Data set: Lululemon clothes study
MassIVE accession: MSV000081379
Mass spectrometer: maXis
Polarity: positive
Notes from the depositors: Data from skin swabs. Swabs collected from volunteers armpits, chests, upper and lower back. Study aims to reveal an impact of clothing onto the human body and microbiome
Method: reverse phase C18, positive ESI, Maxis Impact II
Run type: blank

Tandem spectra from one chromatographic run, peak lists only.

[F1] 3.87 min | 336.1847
m/z       height
-------------------
336.1825  100.00
193.1205  60.23
282.1911  56.41
162.0998  53.85
167.0750  48.71
281.1549  46.15
164.0555  43.59
235.0830  42.29
213.0016  41.03
334.2415  41.03
185.1205  38.47
252.1799  38.47
318.2225  38.47
197.0810  37.18
239.1431  37.18
317.1844  37.18
143.1116  35.88
153.0880  35.88
237.1639  35.88
222.1515  34.62
278.1710  34.62
125.0919  33.32
127.0754  33.32
137.0403  33.32
218.0742  33.32
225.1087  33.32
248.1670  33.32
285.1191  32.06
123.0865  30.76
235.1960  30.76
202.1681  29.49
205.1208  29.49
218.1595  29.49
319.1966  29.49
179.0715  28.21
207.1337  28.21

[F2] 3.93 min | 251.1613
m/z       height
-------------------
251.1609  100.00
157.0980  7.07
135.0795  6.33
109.0961  5.77
224.1889  5.77
83.0808   5.59
125.0939  5.59
235.1161  5.59
111.0809  5.40
197.1337  5.40
99.0423   5.03
167.1020  4.84
233.1333  4.84
235.1742  4.66
164.0832  4.47
187.0082  4.28
207.0989  4.28
233.1241  4.28
95.0870   4.10
127.1111  4.10
131.0889  4.10
169.1316  4.10
243.1164  4.10
107.0834  3.72
113.0615  3.72
164.1061  3.54
151.1057  3.35
188.1264  3.16
204.1319  2.42

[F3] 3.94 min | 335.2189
m/z       height
-------------------
335.2169  100.00
333.1999  60.00
274.2187  52.49
173.1514  51.26
252.1763  51.26
124.0692  48.74
131.0821  45.01
217.1200  45.01
125.0939  43.75
99.0443   42.49
246.1409  42.49
95.0792   41.26
290.1815  41.26
333.1680  41.26
271.0915  40.00
163.0436  38.74
137.0610  37.51
155.1075  37.51
181.1157  37.51
240.0983  37.51
107.0875  36.25
159.1163  36.25
175.0783  35.01
123.0796  33.75
150.0866  33.75
236.1800  33.75
277.1607  33.75
163.0720  31.26
192.0527  31.26
137.1216  30.00
167.0668  30.00
198.1360  30.00
209.1185  30.00
319.1070  30.00
141.1100  28.74
278.2235  28.74

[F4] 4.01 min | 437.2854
m/z       height
-------------------
435.2715  100.00
437.2878  93.70
435.2372  54.10
125.0950  25.12
283.1519  22.71
418.2682  21.74
207.0907  21.25
237.0780  21.25
191.1049  20.78
421.2651  20.78
297.1748  20.29
336.0979  19.81
402.3070  17.87
304.0493  17.40
377.2416  16.91
173.0669  16.43
321.1485  16.43
420.2689  16.43
419.2442  15.94
291.2211  15.45
319.1538  15.45
402.2710  15.45
185.0962  14.98
403.2542  14.98
419.2725  14.98
127.1113  14.49
148.1220  14.49
177.1204  14.49
182.0533  14.49
237.1179  14.49
207.0677  14.01
277.0626  14.01
280.1307  14.01
99.0444   13.53
139.1160  13.53
181.0506  13.53

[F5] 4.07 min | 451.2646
m/z       height
-------------------
451.2673  100.00
449.2521  33.06
431.2646  32.25
251.1300  20.69
335.1849  17.85
309.1632  16.83
227.1270  14.81
245.1339  13.18
336.1914  12.98
349.1944  12.98
197.1309  11.36
193.1202  10.35
433.2569  10.14
291.1540  9.94
213.0768  9.53
187.1281  9.12
414.2200  9.12
230.1651  8.92
413.2509  8.92
228.1319  8.72
435.2327  8.72
434.2600  8.52
257.1626  7.71
259.0952  7.71
109.0626  7.51
151.0959  7.51
209.0776  7.51
351.2218  7.51
415.2350  7.51
127.0752  7.30
171.0989  7.30
184.1068  7.30
169.1860  7.10
191.1404  7.10
377.1731  7.10
265.1036  6.90

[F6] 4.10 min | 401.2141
m/z       height
-------------------
227.1265  100.00
189.1206  58.83
123.0751  50.57
321.1271  50.57
241.1516  47.04
193.0309  45.87
95.0894   42.34
229.1901  42.34
128.0716  41.17
175.1619  39.99
195.1005  39.99
141.0922  38.82
175.1012  38.82
189.1931  38.82
213.1056  38.82
124.0469  37.64
173.1933  37.64
216.2278  37.64
290.1916  37.64
325.1961  37.64
125.0941  36.47
151.0371  36.47
156.1060  36.47
209.1535  36.47
210.0987  36.47
249.1367  36.47
93.0684   35.29
303.2088  35.29
188.0963  34.12
193.0530  34.12
211.1338  34.12
273.1807  34.12
283.1513  34.12
399.1845  34.12
99.0799   32.94
139.0734  32.94

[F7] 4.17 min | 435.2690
m/z       height
-------------------
435.2715  100.00
433.2223  21.31
417.2669  19.23
433.2562  12.66
291.1873  8.81
377.2281  8.17
209.1154  7.69
299.1960  6.73
263.0919  6.57
317.1495  6.41
400.2578  6.09
169.0537  5.93
381.2195  5.45
418.2629  5.45
207.1417  5.29
93.0702   4.81
224.1261  4.81
141.0909  4.65
151.0762  4.65
356.1802  4.65
195.1282  4.49
209.0838  4.49
331.2261  4.49
362.1623  4.49
399.2667  4.49
111.0430  4.33
181.0536  4.33
182.0467  4.33
192.1050  4.33
215.1221  4.33
227.1609  4.33
275.1029  4.33
283.1578  4.33
336.1700  4.33
95.0869   4.17
127.0863  4.17

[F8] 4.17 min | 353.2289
m/z       height
-------------------
353.2303  100.00
351.2166  20.42
333.2044  15.84
340.1287  13.73
168.1022  13.02
301.2180  13.02
159.1186  12.67
199.1322  12.32
319.1458  12.32
123.0795  11.97
143.1064  11.97
116.0917  11.62
129.0470  11.62
193.1470  11.62
213.1696  11.62
122.1401  11.27
297.1911  11.27
301.1765  11.27
307.1468  11.27
206.1912  10.91
309.7104  10.91
245.1543  10.57
247.1352  10.57
260.1923  10.57
293.2015  10.57
309.2147  10.57
316.1953  10.57
183.1101  9.86
228.1661  9.86
99.0795   9.51
111.0682  9.51
121.0969  9.51
144.1111  9.51
167.1482  9.51
206.0625  9.51
255.1511  9.51

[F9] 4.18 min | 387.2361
m/z       height
-------------------
387.2356  100.00
189.1041  30.40
245.1457  28.44
369.2645  24.02
125.0839  23.03
385.2270  22.55
351.2495  21.08
371.2031  21.08
135.0769  20.59
157.1301  20.09
112.0841  18.63
314.2019  18.14
215.1512  17.65
216.1338  17.65
199.1432  17.15
277.2124  17.15
351.2099  17.15
127.1109  16.66
349.2442  16.66
161.0966  16.17
165.1335  16.17
171.1045  16.17
219.1320  16.17
271.1696  16.17
370.2296  16.17
107.0852  15.69
335.2126  15.69
260.0636  15.20
269.1794  15.20
275.1258  15.20
372.2632  15.20
385.1239  15.20
123.0661  14.71
169.0797  14.71
325.1792  14.71
370.3215  14.71

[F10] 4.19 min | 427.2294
m/z       height
-------------------
427.2283  100.00
93.0682   11.05
183.1001  9.27
425.2595  9.09
395.2810  8.38
409.2400  8.20
210.0494  7.84
411.2336  7.67
151.0760  7.49
143.0994  7.31
382.7450  7.31
314.2231  7.13
347.2242  6.95
275.0498  6.77
391.2488  6.77
393.2244  6.77
178.0995  6.60
163.1094  6.41
205.1165  6.41
209.1174  6.41
133.1025  6.24
207.0670  6.24
407.2415  6.24
97.1012   6.06
127.1131  6.06
169.0872  6.06
109.0561  5.88
165.1321  5.88
195.1114  5.88
207.1386  5.88
235.1310  5.88
371.2265  5.88
111.0743  5.70
109.0998  5.53
129.1261  5.53
165.0911  5.53

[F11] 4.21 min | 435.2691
m/z       height
-------------------
435.2713  100.00
433.2565  13.96
433.2243  13.48
417.2578  10.88
335.1884  8.28
377.2242  8.28
229.1387  7.31
433.1854  6.82
95.0849   6.17
155.1073  6.01
275.1260  6.01
177.0540  5.84
191.0658  5.84
203.0661  5.84
243.1254  5.84
113.0710  5.68
114.0983  5.68
159.0784  5.68
107.0853  5.52
181.1235  5.52
249.1177  5.52
261.0668  5.36
348.2233  5.36
280.1098  5.03
385.1226  5.03
156.0761  4.87
319.1458  4.87
382.1883  4.87
397.2273  4.87
181.0499  4.71
267.1349  4.71
296.1860  4.71
374.1871  4.71
381.2409  4.71
203.1095  4.54
211.0956  4.54

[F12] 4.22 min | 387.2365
m/z       height
-------------------
368.2365  100.00
387.2321  73.03
252.1601  59.55
163.0794  56.18
369.2311  49.44
215.1250  48.31
99.0422   46.07
279.2073  42.70
349.2383  42.70
159.0960  41.57
95.0480   40.45
175.0959  40.45
193.1608  40.45
351.2562  40.45
111.0491  39.33
265.1790  39.33
318.1753  39.33
358.1273  39.33
165.1229  38.20
299.2545  38.20
195.1310  37.08
217.1452  37.08
307.1014  37.08
201.0646  35.96
157.0903  34.83
171.1159  34.83
225.1528  34.83
278.2199  34.83
135.0839  33.71
143.0968  33.71
206.0911  33.71
297.0983  33.71
328.0840  33.71
341.3748  33.71
385.2011  33.71
233.1474  32.58

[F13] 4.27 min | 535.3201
m/z       height
-------------------
535.3239  100.00
533.2982  24.71
519.3309  17.55
267.1566  16.08
533.3514  15.77
419.2294  14.88
225.1473  14.59
517.3054  13.10
261.1412  12.79
319.1559  12.79
134.1022  12.20
167.0712  12.20
309.0699  12.20
501.3072  12.20
379.2048  11.61
515.2916  11.61
348.1979  11.31
475.2781  11.31
169.0669  11.01
325.2195  11.01
261.1058  10.71
195.1424  10.42
315.1684  10.42
191.1459  10.12
199.1016  10.12
308.0764  10.12
321.2488  10.12
215.1400  9.82
233.1562  9.82
311.1987  9.82
462.2630  9.82
163.0746  9.52
179.0713  9.52
187.0791  9.52
203.0693  9.52
248.0600  9.52

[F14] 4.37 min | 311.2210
m/z       height
-------------------
293.2122  100.00
293.1730  43.85
253.1764  37.72
95.0908   35.96
99.0442   35.08
105.0712  34.20
144.1112  33.33
164.1188  33.33
120.0800  32.45
135.1095  32.45
311.2182  31.57
149.1300  29.83
264.1662  28.96
183.0908  28.08
109.0975  27.20
121.0641  27.20
163.1144  27.20
167.1482  27.20
187.1473  27.20
153.0933  26.32
185.1287  26.32
275.1658  26.32
275.2385  26.32
107.0854  25.44
125.0961  25.44
133.1014  25.44
193.1167  25.44
211.1045  25.44
283.1111  25.44
291.1917  25.44
107.0545  24.56
233.1597  24.56
277.2078  24.56
125.0537  23.68
147.1213  23.68
161.0943  23.68

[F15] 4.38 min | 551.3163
m/z       height
-------------------
184.0731  100.00
549.3059  82.71
549.2629  56.54
159.1187  41.06
533.2670  31.54
249.1414  30.96
517.3152  30.35
495.3276  27.39
533.3156  26.78
441.2774  25.59
309.2026  24.40
513.2939  24.40
549.3741  24.40
110.0673  23.22
294.2256  23.22
217.0837  22.62
295.1110  22.62
451.2719  22.62
165.0590  21.42
435.2393  20.84
211.0958  20.24
95.0519   19.64
147.1174  19.64
297.1740  19.64
337.1860  19.64
209.1493  19.04
221.0748  19.04
251.1557  19.04
277.1482  19.04
292.1353  19.04
311.1246  19.04
326.0277  19.04
331.2372  19.04
351.1432  19.04
488.3186  19.04
141.0934  18.46

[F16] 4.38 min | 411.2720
m/z       height
-------------------
223.1360  100.00
143.1081  57.52
127.1110  46.90
99.0462   44.24
125.0961  43.36
409.2592  37.16
381.1886  33.62
193.1211  30.98
219.1602  30.98
358.2443  30.98
359.2652  30.08
395.2426  30.08
119.0848  28.32
289.1713  28.32
297.1672  28.32
365.2349  28.32
409.1816  28.32
135.0794  27.44
169.0852  27.44
171.1003  27.44
181.0539  27.44
183.1366  27.44
291.1626  27.44
377.2639  27.44
103.0377  26.54
121.0465  26.54
133.0962  26.54
207.1332  26.54
252.1666  26.54
375.2571  26.54
392.2520  26.54
213.1099  25.66
393.2335  25.66
97.0604   24.78
199.1519  24.78
211.1257  24.78

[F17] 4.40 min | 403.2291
m/z       height
-------------------
385.2248  100.00
227.1298  89.06
386.2155  41.38
387.2509  36.21
231.1233  31.62
125.0945  29.88
213.1104  29.32
367.2452  29.32
215.1252  27.59
245.1381  27.59
155.1058  24.71
229.0816  24.13
385.1375  22.99
298.1946  21.84
159.1037  21.26
185.1003  21.26
229.1435  21.26
255.1576  20.69
401.2456  20.12
179.1084  18.97
209.0263  18.40
227.7723  18.40
262.1815  18.40
297.1604  18.40
119.0826  17.81
211.1305  17.81
216.1251  17.81
367.2095  17.81
385.0867  17.81
233.0837  17.24
317.1639  17.24
133.1008  16.66
149.0660  16.66
168.1358  16.66
176.0750  16.66
187.1361  16.66

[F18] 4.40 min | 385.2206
m/z       height
-------------------
385.2196  100.00
211.1304  54.93
368.2555  50.00
367.2316  45.90
209.1501  45.09
213.1116  41.80
193.1232  40.16
275.2035  40.16
223.1426  33.62
161.0943  32.79
167.0968  32.79
180.1226  28.69
180.0879  27.88
383.2340  27.88
227.1256  27.05
109.0991  26.22
161.1373  26.22
166.1302  26.22
243.1660  26.22
111.0431  25.42
351.2589  25.42
95.0849   24.58
219.1331  24.58
227.0365  24.58
228.1030  24.58
239.1641  24.58
365.2299  24.58
183.1070  23.77
347.2172  23.77
137.0959  22.95
175.1036  22.95
209.1300  22.95
233.1506  22.95
341.2758  22.95
189.1082  22.13
366.2976  22.13

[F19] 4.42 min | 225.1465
m/z       height
-------------------
225.1501  100.00
207.1383  50.00
209.1524  39.67
185.0987  37.30
149.1027  31.74
135.0958  29.37
175.0883  29.37
189.1359  26.20
203.1090  26.20
99.0424   24.60
143.1116  23.80
153.0903  23.01
123.1173  22.22
105.0713  21.42
81.0709   20.63
137.1334  20.63
167.1433  20.63
95.0482   19.84
97.0978   19.84
139.1041  19.84
176.0726  19.84
109.1033  19.04
111.0789  19.04
144.1114  19.04
127.0730  17.46
127.1089  17.46
151.1114  17.46
206.1201  17.46
137.0984  16.66
140.1136  16.66
193.0007  16.66
181.1579  15.08
208.1465  15.08
135.0773  14.28
207.1077  14.28
166.1253  13.49

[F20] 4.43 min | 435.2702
m/z       height
-------------------
435.2706  100.00
433.2541  43.46
433.2265  24.15
416.2256  23.01
401.2578  18.47
417.2610  18.18
153.0919  16.48
418.2659  15.62
189.1131  14.77
209.0798  14.21
397.2120  11.65
127.0416  11.36
227.1253  11.08
249.1528  11.08
398.2267  11.08
399.2394  11.08
375.2133  10.80
165.0899  10.51
167.1078  10.51
187.1418  10.51
98.0716   10.23
304.1358  10.23
163.1179  9.66
291.1902  9.66
331.1833  9.66
123.0797  9.38
135.0819  8.81
150.0477  8.81
155.1076  8.81
372.2450  8.81
99.0404   8.52
109.0647  8.52
169.0799  8.52
209.1562  8.52
210.1250  8.52
245.1358  8.52

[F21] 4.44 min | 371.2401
m/z       height
-------------------
371.2437  100.00
127.1132  62.70
353.2347  47.46
319.2206  44.07
337.2381  43.21
335.2146  35.60
239.1086  34.74
233.1626  33.89
194.1253  31.35
247.1665  31.35
351.2513  31.35
143.1064  30.52
338.2399  30.52
105.0691  29.66
193.1225  29.66
123.0928  27.95
137.0889  27.95
183.0988  27.95
215.1514  27.95
293.2102  27.95
165.0928  27.12
169.0848  27.12
109.0646  26.27
231.0661  26.27
205.1288  25.42
369.1807  25.42
175.1012  24.57
183.1204  24.57
197.1223  24.57
221.1902  24.57
182.0897  23.73
257.1081  23.73
276.2040  23.73
163.1100  22.88
193.1553  22.88
101.0638  22.03

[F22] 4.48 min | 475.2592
m/z       height
-------------------
231.1261  100.00
475.2652  81.59
473.2937  75.88
227.1261  73.58
473.2468  70.12
127.0742  58.64
456.2629  57.47
283.1577  54.00
171.1114  51.71
232.1297  48.27
458.2462  47.12
121.0880  43.68
245.1853  43.68
337.1747  43.68
237.1079  42.53
163.1070  41.38
111.0618  40.23
269.1860  40.23
455.2647  40.23
473.2015  40.23
162.0637  39.09
257.1653  39.09
307.1396  39.09
439.2754  39.09
425.2069  37.94
438.3576  37.94
101.0600  36.79
107.0852  36.79
115.1045  36.79
141.0908  36.79
193.1137  36.79
254.1816  36.79
297.1664  36.79
325.2116  36.79
349.2719  36.79
386.2008  36.79

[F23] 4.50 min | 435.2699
m/z       height
-------------------
435.2697  100.00
433.2585  14.72
417.2677  10.28
433.2211  8.64
416.2335  5.84
267.1613  5.49
418.2634  5.37
433.3485  4.67
240.1477  4.56
388.2158  4.44
184.1677  4.21
229.1481  4.21
420.2370  4.21
381.2900  4.09
165.0898  3.97
181.0836  3.97
159.0807  3.85
186.0889  3.85
327.1292  3.85
432.3168  3.85
433.0542  3.85
207.0645  3.74
287.2187  3.74
308.1812  3.74
290.1748  3.62
399.2408  3.62
181.1023  3.50
252.0403  3.50
309.0733  3.50
421.2460  3.50
83.0935   3.39
127.0774  3.39
213.1089  3.39
235.1681  3.39
251.1401  3.39
257.0062  3.39

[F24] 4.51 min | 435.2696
m/z       height
-------------------
435.2718  100.00
433.2550  14.36
433.2198  7.81
415.2393  7.10
95.0501   5.60
107.0834  4.57
217.1219  4.42
399.2444  3.71
95.0843   3.55
418.2755  3.55
417.2538  3.47
233.0807  3.31
225.1531  3.23
381.2433  3.23
241.1517  3.16
352.1928  3.08
227.1235  3.00
93.0742   2.92
389.2444  2.92
416.1359  2.92
137.0633  2.76
155.0727  2.76
173.0912  2.76
419.2745  2.76
175.1135  2.68
263.1273  2.68
261.1089  2.60
141.0894  2.52
170.0548  2.52
180.1067  2.52
283.0140  2.52
353.2026  2.52
413.2566  2.52
127.0437  2.44
199.0930  2.44
217.1982  2.44

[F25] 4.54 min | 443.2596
m/z       height
-------------------
425.2545  100.00
217.1426  85.84
239.1304  53.32
283.1532  50.83
407.2697  50.00
155.1065  45.00
163.0678  45.00
253.1346  39.99
163.1183  39.16
346.1222  38.33
181.1157  35.01
313.1691  35.01
125.0672  34.16
249.1809  33.33
121.0663  31.67
227.1306  31.67
357.2451  31.67
141.1219  30.00
187.1008  30.00
318.1722  30.00
426.2554  30.00
123.0796  29.17
156.1086  29.17
213.1182  29.17
219.1367  29.17
427.2250  29.17
145.0860  28.34
159.9313  28.34
208.1377  28.34
423.2337  28.34
441.2426  28.34
165.1257  27.49
192.0721  27.49
91.0545   26.66
158.1106  26.66
167.0892  26.66

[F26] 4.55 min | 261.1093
m/z       height
-------------------
261.1088  100.00
227.1621  38.50
113.0582  26.10
249.1023  22.36
221.0779  21.12
203.0834  20.50
109.0792  19.87
158.1081  19.87
109.1042  18.02
180.1789  17.40
172.1075  16.77
187.0246  16.77
99.0284   16.15
123.0310  16.15
149.0564  16.15
151.0347  16.15
205.1262  16.15
227.9558  16.15
107.0484  15.53
153.1247  15.53
163.1127  13.05
225.1470  13.05
209.1906  11.18
243.1678  10.56
207.2079  6.83
233.8324  3.73

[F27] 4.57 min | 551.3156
m/z       height
-------------------
549.3089  100.00
551.3176  66.46
549.3761  58.25
171.1034  33.52
323.1797  30.00
189.1105  27.64
191.1039  27.05
534.3196  27.05
171.0695  26.46
335.1811  25.29
501.3336  25.29
548.3073  24.71
211.1398  24.12
336.1834  21.77
548.3899  21.77
377.6674  21.18
158.0208  20.59
282.1376  20.59
402.1021  20.59
199.1323  20.00
281.1295  20.00
293.0899  20.00
309.2080  20.00
310.1602  20.00
430.2085  20.00
531.2791  20.00
165.1362  19.41
237.1169  19.41
247.1109  19.41
291.1071  19.41
365.2588  19.41
407.2112  19.41
168.1079  18.82
250.1506  18.82
296.1630  18.82
333.1873  18.82

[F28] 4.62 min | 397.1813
m/z       height
-------------------
397.1826  100.00
377.2685  13.60
295.2270  11.33
395.2776  10.15
211.1332  9.75
227.1243  9.36
377.2293  8.97
125.0946  8.47
209.1186  5.71
363.2538  5.52
171.1213  5.02
378.2709  4.83
189.1245  4.73
263.1499  4.63
207.1376  4.53
341.2134  4.53
343.2273  4.53
361.1099  4.14
379.2428  4.14
109.0626  4.04
395.2466  3.94
79.0679   3.84
99.0799   3.74
167.1082  3.74
253.2020  3.74
293.2121  3.74
228.1363  3.64
233.1142  3.64
359.2626  3.64
227.1657  3.55
155.1075  3.45
238.1490  3.45
83.0481   3.35
107.0866  3.35
109.1072  3.35
205.1575  3.35

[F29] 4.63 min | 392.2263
m/z       height
-------------------
113.0602  100.00
377.2701  51.03
114.0656  34.69
375.2458  28.05
392.2243  28.05
207.1362  20.92
363.1942  19.90
183.1395  19.38
375.2130  19.38
135.1165  18.37
317.2634  17.86
149.1342  17.35
93.0627   16.83
127.1089  16.83
165.1257  16.83
197.1337  16.83
221.0745  16.83
221.1549  16.83
333.2048  16.83
91.0525   16.32
109.0605  16.32
175.1435  16.32
211.1335  15.82
277.1185  15.82
125.0917  15.31
153.1296  15.31
185.1230  15.31
265.1567  15.31
119.0870  14.79
197.0499  14.79
201.1525  14.79
233.1593  14.79
280.2336  14.79
123.0752  14.28
141.0935  14.28
177.0781  14.28

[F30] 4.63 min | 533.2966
m/z       height
-------------------
184.0733  100.00
387.2374  100.00
369.2253  92.76
419.2554  84.09
373.1842  81.18
189.1012  79.70
393.2334  73.94
251.1222  71.04
370.2273  65.22
433.2434  65.22
517.2978  65.22
206.1171  63.80
518.3258  63.80
531.2932  63.80
183.0721  62.31
515.2522  62.31
477.2823  59.41
531.3663  57.98
515.2894  56.56
531.2526  56.56
245.1421  55.07
249.1526  55.07
413.2445  55.07
475.2146  55.07
307.1960  53.65
307.2205  53.65
143.1055  52.19
331.2265  52.19
531.3259  52.19
277.1835  50.74
359.1989  50.74
476.2668  50.74
123.1194  49.29
185.0788  49.29
217.1260  49.29
319.1498  49.29

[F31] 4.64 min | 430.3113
m/z       height
-------------------
395.2771  100.00
335.1900  44.29
377.2605  40.94
157.0880  27.61
336.1887  24.28
295.2301  23.33
341.2525  23.33
147.0814  19.04
166.0559  19.04
387.3569  19.04
423.2470  19.04
210.1595  18.57
269.1375  18.57
277.0854  18.57
297.2189  18.57
327.0752  18.57
359.2778  18.57
411.1743  18.57
106.0739  18.09
127.1111  18.09
209.1174  18.09
430.3130  18.09
143.1089  17.61
211.1799  17.61
411.2333  17.14
428.2473  17.14
99.0431   16.66
375.2461  16.66
413.2479  16.66
162.1020  16.19
173.1186  16.19
187.1144  16.19
209.1589  16.19
215.1282  16.19
203.1486  15.71
123.0831  15.23

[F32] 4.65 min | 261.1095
m/z       height
-------------------
261.1104  100.00
243.1610  28.93
183.0722  28.10
217.0811  23.96
208.1436  22.31
245.0831  22.31
259.2044  20.67
191.1488  19.84
243.2160  19.01
147.1153  17.36
161.0794  16.53
227.0339  14.05
197.1535  11.57

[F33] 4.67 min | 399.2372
m/z       height
-------------------
399.2398  100.00
379.2505  59.28
365.2307  41.48
381.2631  39.26
227.1250  33.33
383.2381  31.86
121.1042  31.10
379.2805  31.10
210.1192  29.64
359.2242  29.64
381.2306  27.42
139.1088  26.66
335.2184  26.66
127.0775  25.93
99.0820   25.20
175.1489  25.20
190.1204  25.20
203.1460  25.20
292.2189  25.20
95.0832   24.44
135.1221  24.44
228.1003  24.44
157.1172  23.71
174.0621  23.71
299.1656  23.71
101.0622  22.96
235.1713  22.96
243.1508  22.96
343.2695  22.96
147.1153  22.22
173.1071  22.22
249.1434  22.22
281.1714  22.22
371.1125  22.22
379.2127  22.22
167.0673  21.48

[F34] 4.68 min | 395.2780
m/z       height
-------------------
377.2713  100.00
209.1166  96.78
183.1377  61.28
379.2498  58.89
359.2611  53.22
193.1253  52.44
378.2724  47.58
189.1266  43.55
208.1350  38.72
295.2250  38.72
207.1360  37.92
377.2343  37.92
341.2544  33.06
378.2467  31.45
121.1069  29.83
125.0968  29.83
309.1646  29.83
143.1091  29.03
105.0693  28.22
127.0708  28.22
159.1139  28.22
161.1265  28.22
247.1311  28.22
145.0765  27.42
187.1636  27.42
190.1314  27.42
282.0703  27.42
99.0490   26.61
127.1152  26.61
335.2293  26.61
165.1053  25.81
329.1316  25.81
386.7343  25.81
387.2240  25.81
81.0674   25.00
96.0937   25.00

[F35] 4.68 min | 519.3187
m/z       height
-------------------
519.3254  100.00
517.3113  22.42
483.3030  20.29
387.2316  16.37
502.3209  16.37
259.1632  14.94
323.1543  14.23
361.1997  13.88
355.1593  13.53
463.2990  13.53
501.3098  13.17
123.1225  12.82
151.0373  12.82
191.1020  12.82
201.1639  12.82
321.1526  12.82
345.2574  12.82
516.2618  12.82
503.2508  12.46
127.0843  12.10
183.1073  12.10
217.1508  12.10
231.1755  11.74
328.1496  11.74
107.0464  11.39
127.0686  11.39
233.1550  11.39
359.1865  11.39
109.1043  11.03
189.1050  11.03
249.0931  11.03
330.1223  11.03
390.1844  11.03
499.3162  11.03
152.1087  10.68
173.1175  10.68

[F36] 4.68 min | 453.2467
m/z       height
-------------------
453.2483  100.00
451.2656  40.09
99.0424   36.57
451.2242  21.58
207.1048  21.14
266.1469  20.70
227.1279  18.51
416.2270  18.51
269.1116  18.07
417.2688  16.30
209.1149  15.86
149.0686  15.42
151.1117  15.42
245.0924  15.42
97.1017   14.98
123.0819  14.98
147.1201  14.98
150.1209  14.98
451.3411  14.98
175.1068  14.54
253.1134  14.54
209.1550  14.10
267.1680  14.10
358.1794  14.10
439.2306  14.10
127.0843  13.66
335.1928  13.66
375.2083  13.66
435.3220  13.66
203.0750  13.22
244.1300  13.22
285.2130  13.22
115.1155  12.78
141.0534  12.78
181.1212  12.78
293.2124  12.78

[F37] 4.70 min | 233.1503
m/z       height
-------------------
233.1514  100.00
155.0727  27.69
205.0861  23.07
191.1458  21.53
217.1542  20.76
199.1632  19.23
215.0869  19.23
157.0904  18.46
147.1151  17.69
101.0581  16.92
96.0526   14.61

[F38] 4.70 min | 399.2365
m/z       height
-------------------
399.2386  100.00
379.2467  85.35
265.1436  50.88
129.0923  38.79
221.1548  37.06
209.1127  36.21
381.2276  36.21
228.1843  31.03
371.1925  31.03
91.0544   30.18
149.1341  30.18
365.2546  30.18
397.2522  30.18
107.0854  29.32
125.1028  29.32
139.1180  28.44
384.2626  28.44
143.1097  27.59
227.1206  27.59
254.1090  27.59
280.1567  27.59
383.2444  27.59
97.0310   26.73
151.1105  26.73
361.2346  26.73
285.1353  25.85
109.0833  25.00
234.1095  25.00
343.1963  25.00
97.0977   24.13
165.1307  24.13
202.1620  24.13
207.1017  24.13
259.1335  24.13
137.0913  23.28
165.9378  23.28

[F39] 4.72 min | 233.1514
m/z       height
-------------------
233.1513  100.00
95.0829   14.73
111.0787  12.95
188.1508  12.95
215.2068  12.95
193.1276  12.05
206.1539  12.05
214.1301  12.05
216.1719  9.82
215.1805  8.04
176.1118  6.70
99.0778   5.36

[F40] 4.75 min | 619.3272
m/z       height
-------------------
415.2345  100.00
617.3640  78.76
227.1284  60.94
228.1327  44.82
245.1405  38.50
429.2169  38.50
603.3842  37.35
397.2269  35.62
149.0928  33.91
583.3887  32.76
411.2048  32.18
185.0796  31.03
413.2134  29.32
412.2439  28.15
443.2363  28.15
213.1058  27.59
585.3086  27.59
416.2378  27.00
167.0650  26.44
427.2346  26.44
582.2916  25.29
189.1142  24.71
583.3271  24.71
215.1399  24.13
581.3262  24.13
187.1008  23.56
412.1966  22.41
565.2961  22.41
617.2822  22.41
431.2355  21.84
601.3771  21.84
255.1068  21.26
395.2027  21.26
435.2035  20.69
545.3873  20.69
569.3327  20.69
